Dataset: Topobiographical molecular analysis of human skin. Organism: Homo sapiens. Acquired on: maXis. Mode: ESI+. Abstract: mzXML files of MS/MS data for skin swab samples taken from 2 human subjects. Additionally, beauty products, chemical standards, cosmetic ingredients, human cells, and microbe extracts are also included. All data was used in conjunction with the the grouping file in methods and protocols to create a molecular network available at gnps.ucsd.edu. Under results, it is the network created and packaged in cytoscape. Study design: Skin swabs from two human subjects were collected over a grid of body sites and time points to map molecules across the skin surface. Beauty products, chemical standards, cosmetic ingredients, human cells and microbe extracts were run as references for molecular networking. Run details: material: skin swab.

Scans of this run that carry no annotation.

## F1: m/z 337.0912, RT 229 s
[109.042,15]
[122.038,18]
[147.111,15]
[155.068,14]
[157.052,17]
[161.132,18]
[167.069,14]
[183.104,19]
[185.095,18]
[195.135,14]
[219.141,15]
[253.182,15]
[256.107,17]
[277.139,18]
[280.100,15]
[295.120,14]
[297.070,14]
[304.098,16]
[307.109,11]
[314.285,18]
[319.111,14]
[321.195,15]
[326.110,18]
[335.181,100]
[335.216,32]

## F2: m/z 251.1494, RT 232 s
[101.055,37]
[107.082,39]
[125.133,41]
[137.060,43]
[141.093,39]
[163.112,39]
[189.092,37]
[215.104,35]
[224.164,41]
[227.037,48]
[233.148,72]
[240.119,48]
[248.961,37]
[249.141,100]

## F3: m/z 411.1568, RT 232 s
[105.033,8]
[107.082,10]
[116.062,11]
[118.887,9]
[121.065,8]
[133.098,14]
[143.079,9]
[147.044,12]
[149.059,11]
[153.066,8]
[153.086,8]
[177.093,13]
[180.077,9]
[185.108,8]
[195.105,8]
[203.143,12]
[205.122,9]
[207.117,9]
[216.146,8]
[217.081,86]
[218.085,24]
[223.076,10]
[226.052,9]
[235.095,9]
[242.135,8]
[251.036,9]
[252.042,8]
[261.185,10]
[263.162,10]
[326.106,10]
[349.111,9]
[351.141,13]
[380.131,9]
[409.219,11]
[409.257,14]
[411.161,100]

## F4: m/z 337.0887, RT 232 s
[123.040,14]
[123.060,16]
[123.110,14]
[127.111,14]
[139.071,16]
[145.107,13]
[152.114,18]
[153.044,13]
[158.070,16]
[181.132,13]
[184.152,18]
[191.085,16]
[197.124,20]
[198.132,14]
[225.123,13]
[226.124,16]
[244.141,13]
[244.175,14]
[247.092,16]
[262.217,14]
[269.069,15]
[279.179,14]
[282.117,16]
[293.204,14]
[297.060,14]
[299.202,14]
[301.182,16]
[311.142,14]
[319.196,18]
[321.164,15]
[321.203,14]
[331.206,14]
[335.071,16]
[335.097,13]
[335.180,100]
[335.214,83]

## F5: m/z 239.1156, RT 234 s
[105.032,45]
[106.036,4]
[163.074,100]
[164.077,13]

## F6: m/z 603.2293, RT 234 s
[115.086,3]
[133.102,3]
[149.091,3]
[153.091,3]
[160.996,2]
[168.080,3]
[171.078,2]
[181.100,3]
[193.091,3]
[209.018,2]
[245.155,3]
[261.109,24]
[262.114,6]
[264.153,2]
[266.089,3]
[267.166,3]
[285.040,2]
[289.133,3]
[301.172,3]
[360.121,2]
[364.192,3]
[365.133,100]
[365.821,3]
[366.136,27]
[367.139,10]
[398.242,3]
[404.264,3]
[423.209,3]
[423.909,3]
[429.181,3]
[433.194,3]
[460.128,3]
[491.311,3]
[519.100,3]
[522.171,3]
[576.354,3]

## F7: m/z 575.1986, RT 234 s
[107.045,4]
[143.083,4]
[149.061,3]
[186.051,4]
[190.091,3]
[191.113,4]
[197.005,3]
[217.089,4]
[225.049,3]
[247.029,4]
[248.080,4]
[252.078,4]
[261.106,31]
[262.110,15]
[279.193,3]
[281.139,4]
[293.040,3]
[305.153,3]
[337.103,100]
[338.105,32]
[338.152,5]
[339.107,4]
[356.140,3]
[365.132,11]
[365.247,4]
[376.052,5]
[382.200,3]
[400.205,4]
[415.161,5]
[416.159,3]
[438.919,4]
[456.133,4]
[462.250,4]
[464.116,3]
[533.738,4]
[547.206,4]

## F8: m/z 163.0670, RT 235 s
[105.032,100]
[106.035,19]
[116.966,5]
[123.046,5]
[133.065,5]
[137.058,6]
[143.953,5]
[145.107,5]
[147.040,10]
[148.041,5]

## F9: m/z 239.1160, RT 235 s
[105.032,48]
[106.037,12]
[107.037,4]
[123.046,5]
[153.091,4]
[157.055,4]
[157.107,3]
[162.870,6]
[163.073,100]
[164.076,15]
[173.136,4]
[176.990,4]
[191.987,5]
[195.071,4]
[199.006,3]
[201.127,4]
[210.103,6]
[212.099,4]
[219.111,5]
[219.173,5]

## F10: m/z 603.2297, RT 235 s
[110.057,6]
[121.100,6]
[131.083,9]
[134.076,5]
[141.071,5]
[141.088,6]
[143.107,7]
[153.069,6]
[163.074,6]
[177.056,6]
[193.121,6]
[210.121,5]
[240.104,6]
[261.106,25]
[262.111,6]
[297.103,5]
[300.920,6]
[302.675,6]
[317.001,6]
[337.092,6]
[349.195,6]
[365.132,100]
[366.136,39]
[366.226,6]
[367.145,8]
[367.179,8]
[382.231,6]
[387.146,9]
[427.259,6]
[463.782,5]
[476.282,5]
[496.157,5]
[521.935,5]
[527.500,5]
[532.567,6]
[577.538,6]

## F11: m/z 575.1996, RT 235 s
[91.066,7]
[96.996,9]
[123.079,7]
[127.115,8]
[133.065,10]
[135.084,7]
[137.058,8]
[145.100,8]
[149.059,8]
[167.074,9]
[177.087,13]
[177.125,10]
[227.049,8]
[233.077,13]
[234.073,9]
[255.068,8]
[261.109,28]
[262.107,8]
[265.145,7]
[277.166,8]
[282.037,7]
[282.100,8]
[298.174,8]
[299.102,8]
[301.131,8]
[312.121,7]
[337.103,100]
[338.106,19]
[340.112,8]
[365.134,52]
[378.667,12]
[421.252,8]
[437.117,7]
[449.271,7]
[532.507,7]
[555.288,7]

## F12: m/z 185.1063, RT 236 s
[97.047,21]
[97.968,30]
[99.062,25]
[99.971,20]
[100.951,19]
[101.947,20]
[105.033,21]
[105.122,20]
[111.044,24]
[119.087,24]
[119.967,23]
[120.091,31]
[121.093,18]
[123.045,41]
[123.081,23]
[125.059,19]
[127.091,77]
[129.023,20]
[136.953,19]
[137.062,22]
[140.098,24]
[145.100,45]
[150.058,29]
[152.077,20]
[153.086,22]
[154.991,20]
[155.065,28]
[156.137,22]
[161.026,20]
[163.113,100]
[165.039,22]
[172.104,23]
[176.044,20]
[181.126,38]
[183.002,19]
[183.106,40]

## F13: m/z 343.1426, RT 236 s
[105.031,44]
[106.034,6]
[123.044,3]
[135.076,4]
[137.058,3]
[137.097,4]
[147.114,3]
[155.106,3]
[160.091,4]
[163.074,100]
[164.076,20]
[167.104,3]
[169.084,4]
[193.154,3]
[197.048,3]
[205.118,3]
[210.115,3]
[215.130,3]
[236.076,4]
[247.170,3]
[250.183,3]
[261.025,4]
[266.186,3]
[272.237,3]
[274.080,3]
[281.072,3]
[291.219,3]
[293.210,3]
[294.123,4]
[303.190,3]
[308.266,3]
[309.204,10]
[315.082,4]
[327.069,4]
[327.182,3]
[341.237,3]

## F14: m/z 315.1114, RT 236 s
[105.032,63]
[106.036,8]
[107.084,6]
[114.100,6]
[125.092,6]
[141.019,8]
[149.057,99]
[150.059,7]
[151.064,5]
[151.146,6]
[155.142,5]
[177.053,6]
[177.089,17]
[178.995,6]
[199.079,8]
[208.097,6]
[212.197,100]
[213.202,18]
[219.167,6]
[240.149,8]
[250.154,6]
[250.988,6]
[259.104,8]
[277.176,7]
[279.239,7]
[287.101,6]
[313.160,18]
[313.271,6]

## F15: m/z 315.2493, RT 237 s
[105.031,48]
[107.084,5]
[116.065,5]
[128.058,5]
[133.100,6]
[149.058,100]
[150.059,27]
[167.105,5]
[171.133,5]
[175.109,7]
[177.090,17]
[178.091,6]
[191.019,6]
[211.116,6]
[212.198,27]
[213.201,9]
[214.085,6]
[216.047,6]
[217.091,5]
[227.088,6]
[277.176,3]
[282.167,5]
[291.073,5]
[299.071,6]
[300.165,5]
[313.159,7]

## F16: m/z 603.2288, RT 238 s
[121.026,2]
[129.068,3]
[129.971,2]
[136.084,2]
[172.081,2]
[261.041,3]
[261.108,41]
[262.111,4]
[279.957,2]
[280.809,2]
[283.029,2]
[283.146,2]
[294.127,2]
[309.174,2]
[365.133,100]
[366.136,28]
[367.137,4]
[437.204,2]
[485.144,2]
[495.264,2]
[504.786,2]
[521.068,2]
[545.324,2]
[560.311,2]
[600.535,2]

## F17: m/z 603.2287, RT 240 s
[111.082,2]
[160.978,2]
[185.070,2]
[196.086,3]
[206.120,2]
[261.108,34]
[262.111,4]
[263.105,2]
[266.089,2]
[315.110,2]
[317.182,2]
[327.120,2]
[342.010,3]
[352.663,3]
[355.244,2]
[364.146,2]
[365.133,100]
[366.137,28]
[367.138,8]
[466.900,3]
[525.197,2]
[553.419,3]
[561.330,3]
[593.341,2]

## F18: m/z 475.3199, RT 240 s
[95.080,6]
[105.032,60]
[107.087,6]
[108.052,7]
[117.088,6]
[123.042,6]
[131.043,6]
[135.116,6]
[139.113,7]
[140.996,7]
[143.083,6]
[143.100,6]
[147.116,12]
[163.074,100]
[163.109,17]
[164.078,18]
[227.130,7]
[234.113,6]
[239.125,54]
[240.130,23]
[249.159,6]
[259.129,7]
[261.106,8]
[261.146,6]
[262.109,7]
[263.122,12]
[341.220,7]
[354.147,8]
[381.252,7]
[381.695,6]
[422.305,9]
[439.318,31]
[457.247,9]
[457.327,30]
[458.326,10]
[459.253,11]

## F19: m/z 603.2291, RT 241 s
[105.069,2]
[129.066,2]
[149.059,3]
[169.074,3]
[179.099,3]
[181.097,3]
[189.161,3]
[201.031,3]
[209.093,2]
[225.079,3]
[235.127,2]
[244.091,3]
[246.154,2]
[259.102,3]
[261.108,23]
[261.172,3]
[262.109,8]
[278.277,2]
[286.175,3]
[291.151,4]
[337.106,3]
[338.102,3]
[352.021,3]
[363.163,3]
[365.058,3]
[365.133,100]
[366.136,40]
[367.137,5]
[379.178,3]
[395.178,3]
[412.129,3]
[437.258,3]
[499.214,3]
[505.130,3]
[568.610,2]
[569.317,3]

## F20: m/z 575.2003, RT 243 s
[108.054,3]
[111.044,3]
[137.060,3]
[143.100,3]
[167.105,3]
[177.040,3]
[179.002,4]
[183.117,4]
[185.114,3]
[198.015,3]
[200.952,3]
[202.149,3]
[215.026,4]
[221.055,3]
[228.077,3]
[231.063,3]
[243.105,3]
[255.122,3]
[261.107,52]
[262.108,9]
[313.112,3]
[335.068,5]
[337.102,100]
[338.106,23]
[340.069,4]
[358.074,7]
[390.999,3]
[446.180,3]
[454.152,3]
[492.163,3]
[506.351,3]
[515.185,5]
[521.316,3]
[546.202,3]
[551.792,3]
[573.274,4]

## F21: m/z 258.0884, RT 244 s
[105.031,19]
[106.035,4]
[117.088,22]
[160.988,5]
[163.074,100]
[164.076,10]
[178.999,6]
[197.011,6]
[197.080,4]
[206.085,3]
[215.018,3]
[239.126,93]
[240.129,23]

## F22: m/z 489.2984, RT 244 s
[95.084,7]
[109.119,8]
[111.077,7]
[132.106,10]
[135.116,7]
[145.105,7]
[147.082,10]
[147.111,7]
[159.077,9]
[161.094,28]
[163.147,7]
[166.073,7]
[172.086,8]
[179.085,9]
[211.145,10]
[231.166,7]
[241.155,9]
[249.112,12]
[249.146,13]
[261.106,18]
[262.110,12]
[306.192,7]
[365.080,7]
[371.172,7]
[377.253,9]
[395.257,20]
[396.260,10]
[426.329,7]
[433.268,8]
[441.295,13]
[453.299,100]
[454.298,41]
[455.307,10]
[469.223,7]
[471.300,34]
[472.308,9]

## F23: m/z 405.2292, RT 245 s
[91.056,8]
[97.099,26]
[125.096,10]
[131.976,8]
[149.059,9]
[161.117,7]
[163.077,8]
[167.064,11]
[171.096,17]
[172.107,9]
[175.067,8]
[209.067,8]
[213.071,8]
[217.053,7]
[217.140,87]
[218.145,11]
[227.125,29]
[228.132,12]
[244.079,7]
[245.136,65]
[246.139,15]
[247.142,7]
[249.187,8]
[257.108,8]
[258.097,23]
[259.104,8]
[288.106,8]
[293.047,8]
[293.078,8]
[369.226,21]
[370.229,10]
[371.205,12]
[371.233,8]
[387.237,100]
[388.240,26]
[403.196,12]

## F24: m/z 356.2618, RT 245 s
[105.032,47]
[121.103,32]
[123.046,42]
[127.073,35]
[139.074,28]
[140.145,42]
[147.111,46]
[155.104,100]
[163.076,72]
[181.086,39]
[182.070,33]
[183.099,49]
[186.116,37]
[190.072,35]
[199.107,37]
[206.160,35]
[218.156,42]
[227.124,33]
[229.084,35]
[239.107,44]
[242.120,46]
[261.153,46]
[274.090,37]
[278.101,42]
[278.223,33]
[281.139,44]
[291.049,30]
[303.194,39]
[311.054,35]
[313.095,35]
[313.310,39]
[323.175,46]
[323.251,33]
[329.743,35]
[340.197,35]
[354.229,32]

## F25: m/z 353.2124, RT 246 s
[134.062,40]
[142.075,74]
[149.132,44]
[152.072,40]
[155.105,46]
[158.108,38]
[163.042,40]
[187.124,40]
[197.149,38]
[199.124,40]
[204.107,52]
[209.108,42]
[211.137,40]
[219.975,44]
[221.150,42]
[223.150,46]
[225.144,40]
[228.147,44]
[257.156,40]
[273.186,38]
[274.154,44]
[277.120,40]
[291.048,36]
[297.190,38]
[313.215,50]
[337.167,38]
[337.821,42]
[351.170,72]
[351.209,100]

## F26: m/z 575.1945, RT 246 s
[104.051,4]
[111.082,5]
[145.028,5]
[159.082,6]
[167.069,4]
[181.052,5]
[215.075,4]
[219.103,5]
[221.070,5]
[226.085,4]
[252.174,5]
[259.091,5]
[261.107,55]
[262.114,14]
[275.135,5]
[319.179,5]
[336.128,5]
[337.102,100]
[338.106,35]
[339.106,5]
[341.085,5]
[350.192,5]
[353.018,5]
[365.133,19]
[366.137,12]
[369.187,4]
[376.245,5]
[382.274,5]
[402.982,5]
[412.186,5]
[421.251,4]
[446.801,5]
[460.325,6]
[493.663,5]
[506.351,5]
[528.295,5]

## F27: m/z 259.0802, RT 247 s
[101.059,17]
[106.034,16]
[106.085,44]
[153.064,16]
[159.007,18]
[163.076,15]
[164.078,41]
[178.081,15]
[182.038,16]
[187.900,18]
[199.167,100]
[200.169,11]
[200.203,13]
[207.137,17]
[219.112,13]
[239.159,13]
[240.138,13]
[243.136,18]
[257.247,27]

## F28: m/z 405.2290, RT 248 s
[107.084,5]
[125.015,2]
[125.095,7]
[143.104,4]
[163.073,3]
[171.099,11]
[177.133,2]
[189.109,7]
[192.981,2]
[198.065,2]
[199.130,4]
[211.134,4]
[217.140,21]
[218.143,3]
[219.147,2]
[227.125,16]
[228.128,4]
[231.135,3]
[245.135,24]
[246.139,6]
[261.105,2]
[263.175,3]
[285.163,3]
[286.176,3]
[365.129,3]
[369.225,23]
[370.227,12]
[371.229,4]
[385.226,3]
[387.235,100]
[388.072,3]
[388.238,31]
[389.241,3]
[391.334,2]
[403.211,4]
[405.223,6]

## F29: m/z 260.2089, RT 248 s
[103.054,44]
[106.089,48]
[113.064,50]
[126.093,37]
[138.053,41]
[145.098,43]
[168.142,46]
[189.128,35]
[199.166,100]
[207.140,43]
[219.091,37]
[227.082,35]
[228.162,35]

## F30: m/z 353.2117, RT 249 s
[105.033,46]
[117.069,62]
[124.990,58]
[145.095,40]
[149.062,40]
[158.103,46]
[163.069,46]
[175.101,67]
[183.056,50]
[189.106,46]
[193.122,52]
[209.114,40]
[211.070,40]
[215.139,52]
[237.055,46]
[245.062,40]
[245.164,42]
[267.121,40]
[297.224,62]
[313.046,44]
[319.194,40]
[329.119,42]
[333.162,44]
[337.131,46]
[350.157,31]
[351.207,100]
[351.256,33]

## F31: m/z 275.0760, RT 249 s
[109.063,79]
[109.102,65]
[119.083,83]
[121.098,69]
[135.038,65]
[135.112,69]
[137.051,72]
[150.068,69]
[161.062,79]
[165.068,79]
[165.124,86]
[167.064,100]
[175.117,83]
[177.067,93]
[179.141,72]
[183.029,69]
[191.104,72]
[201.124,76]
[211.125,65]
[217.078,62]
[219.009,69]
[219.188,65]
[233.141,93]
[245.074,79]
[246.118,76]
[257.182,59]
[257.248,76]
[258.154,86]
[259.198,76]
[266.105,79]
[269.156,86]
[273.071,90]
[273.114,55]

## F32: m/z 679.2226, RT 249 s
[99.039,4]
[107.085,5]
[135.043,4]
[137.090,4]
[161.107,4]
[207.029,5]
[227.062,4]
[229.919,4]
[252.042,4]
[320.167,4]
[327.052,4]
[337.102,49]
[338.105,13]
[339.111,7]
[341.162,4]
[353.226,4]
[360.211,4]
[365.086,4]
[365.133,100]
[366.091,4]
[366.138,30]
[367.135,4]
[367.205,4]
[369.191,6]
[369.229,4]
[405.188,4]
[444.095,4]
[463.534,5]
[474.003,4]
[495.481,5]
[504.170,4]
[543.089,5]
[556.820,4]
[578.294,4]
[603.359,4]
[652.706,4]

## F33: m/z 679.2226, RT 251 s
[97.064,3]
[125.057,3]
[129.066,3]
[149.035,3]
[167.102,3]
[173.118,3]
[183.101,3]
[185.095,4]
[193.076,3]
[218.045,3]
[225.115,4]
[226.028,4]
[229.139,3]
[259.168,6]
[261.108,5]
[263.181,3]
[273.169,4]
[299.164,4]
[301.183,4]
[314.186,3]
[337.102,55]
[338.107,11]
[339.105,7]
[345.993,3]
[361.163,4]
[361.212,3]
[365.133,100]
[366.135,24]
[367.138,6]
[421.881,3]
[441.798,4]
[499.316,3]
[523.039,3]
[563.997,4]
[641.362,4]
[679.227,4]

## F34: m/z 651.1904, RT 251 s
[93.069,5]
[141.093,4]
[145.095,5]
[167.107,5]
[178.998,11]
[185.073,4]
[213.107,4]
[221.138,4]
[247.142,4]
[261.111,8]
[261.214,4]
[264.175,4]
[283.257,4]
[289.177,5]
[301.124,4]
[307.150,4]
[314.172,4]
[319.054,4]
[333.178,4]
[335.173,7]
[337.101,100]
[338.106,27]
[339.101,4]
[345.195,5]
[365.125,7]
[405.084,4]
[434.088,4]
[439.223,5]
[469.710,4]
[531.751,4]
[574.166,4]
[594.174,5]
[609.194,4]
[629.545,4]
[638.551,4]
[649.400,7]

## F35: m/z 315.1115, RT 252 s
[105.034,43]
[106.035,4]
[127.075,6]
[137.037,6]
[143.088,6]
[143.105,6]
[145.014,5]
[149.057,100]
[150.061,10]
[161.059,6]
[177.088,19]
[178.097,6]
[205.190,6]
[209.085,6]
[215.200,5]
[218.203,5]
[226.959,5]
[240.104,6]
[257.156,5]
[263.165,5]
[268.116,6]
[289.150,5]
[298.250,5]
[313.159,15]
[313.200,7]

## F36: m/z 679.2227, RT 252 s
[105.068,4]
[141.022,4]
[151.074,4]
[158.060,5]
[169.087,4]
[191.104,4]
[193.086,4]
[232.064,4]
[250.085,4]
[287.182,5]
[289.143,4]
[337.102,44]
[338.108,10]
[339.110,5]
[343.192,4]
[348.973,4]
[349.723,4]
[365.132,100]
[365.844,4]
[366.137,24]
[367.136,6]
[407.264,4]
[423.090,4]
[444.091,4]
[445.270,4]
[475.246,5]
[518.747,5]
[522.571,5]
[525.124,4]
[534.138,5]
[594.072,4]
[610.790,4]
[630.218,4]
[651.563,5]
[676.445,4]
[677.399,4]

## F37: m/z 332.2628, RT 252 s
[105.032,45]
[149.058,100]
[150.061,20]
[151.034,11]
[151.056,5]
[173.047,6]
[173.126,5]
[179.035,5]
[212.132,7]
[216.100,7]
[227.091,6]
[227.157,5]
[236.088,6]
[249.068,7]
[253.081,5]
[254.012,7]
[259.203,6]
[262.182,5]
[276.065,5]
[277.205,7]
[279.186,5]
[282.160,5]
[295.219,5]
[296.258,5]
[297.207,6]
[312.255,5]
[313.274,5]
[314.266,17]
[315.266,4]
[316.268,5]
[330.212,6]
[330.267,4]

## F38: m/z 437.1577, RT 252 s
[122.076,8]
[131.086,17]
[134.104,8]
[137.095,9]
[149.059,8]
[157.080,10]
[180.074,8]
[195.033,11]
[201.113,10]
[202.112,9]
[205.082,9]
[208.073,17]
[209.088,10]
[217.071,9]
[219.091,9]
[226.079,9]
[235.129,21]
[237.141,9]
[256.038,9]
[273.107,10]
[273.170,9]
[276.072,9]
[280.119,10]
[287.125,10]
[297.154,9]
[317.134,14]
[319.139,9]
[327.228,9]
[377.154,100]
[378.159,29]
[378.704,10]
[381.248,9]
[384.293,9]
[401.215,20]
[435.239,23]
[435.269,27]

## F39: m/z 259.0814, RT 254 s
[99.039,75]
[105.031,91]
[106.038,69]
[113.056,72]
[119.000,62]
[120.986,62]
[125.079,87]
[125.099,59]
[137.056,87]
[137.096,100]
[149.091,62]
[157.137,66]
[163.137,59]
[164.078,56]
[169.087,59]
[171.060,78]
[187.026,59]
[200.040,62]
[207.097,59]
[215.194,59]
[225.146,78]
[229.211,69]
[238.096,66]
[257.098,59]
[257.243,47]

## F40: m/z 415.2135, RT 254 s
[97.101,21]
[105.043,19]
[121.063,20]
[125.093,32]
[149.059,19]
[158.105,20]
[165.091,20]
[171.098,87]
[175.113,22]
[176.110,24]
[179.101,20]
[181.047,19]
[189.112,100]
[201.113,23]
[210.129,24]
[219.106,19]
[227.126,95]
[228.136,39]
[235.127,19]
[239.159,21]
[245.136,19]
[249.102,22]
[251.121,24]
[261.105,39]
[270.096,22]
[277.170,19]
[278.147,19]
[291.056,22]
[325.249,21]
[368.209,20]
[369.179,20]
[372.180,20]
[375.844,20]
[397.220,34]
[399.218,20]
[399.259,22]
